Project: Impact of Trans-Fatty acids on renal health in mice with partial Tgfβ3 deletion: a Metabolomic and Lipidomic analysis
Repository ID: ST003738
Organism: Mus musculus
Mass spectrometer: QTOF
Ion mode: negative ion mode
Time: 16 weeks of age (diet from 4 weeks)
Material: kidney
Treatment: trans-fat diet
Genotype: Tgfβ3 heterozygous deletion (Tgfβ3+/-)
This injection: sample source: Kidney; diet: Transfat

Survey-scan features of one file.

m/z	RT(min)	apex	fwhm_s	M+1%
213.016	30.01	9.0e2	7	-
94.981	30.02	1.2e3	195	-
154.899	30.02	9.9e2	9	-
104.955	30.02	9.3e2	9	-
228.964	30.02	8.3e2	8	-
188.947	30.06	1.3e3	35	-
379.155	30.06	9.7e2	8	-
233.929	30.06	9.3e2	18	-
624.964	30.07	9.0e2	76	-
422.971	30.07	8.6e2	65	-
225.897	30.09	1.0e3	144	-
678.961	30.09	8.7e2	99	-
182.898	30.11	1.2e3	149	-
103.950	30.11	1.1e3	12	-
250.145	30.11	9.6e2	64	-
119.946	30.11	9.1e2	9	-
152.900	30.12	1.1e3	51	-
104.996	30.14	1.2e3	24	-
172.868	30.14	8.9e2	13	-
291.884	30.14	8.5e2	12	-
174.878	30.16	1.6e3	395	-
228.964	30.16	1.1e3	10	-
522.967	30.16	9.6e2	33	-
180.900	30.17	2.1e3	44	-
154.992	30.17	1.2e3	6	-
660.968	30.17	1.1e3	10	-
157.931	30.17	9.8e2	22	-
131.969	30.19	1.1e3	24	-
560.977	30.19	9.2e2	53	-
437.815	30.19	9.0e2	31	-
539.896	30.19	9.0e2	39	-
213.016	30.19	8.5e2	10	-
165.041	30.21	8.9e2	33	-
272.959	30.22	9.3e2	32	-
754.973	30.22	9.1e2	150	-
233.944	30.22	9.0e2	11	-
384.983	30.24	2.3e3	302	-
421.841	30.24	9.7e2	140	-
269.131	30.26	8.8e2	37	-
1051.942	30.27	9.9e2	102	-
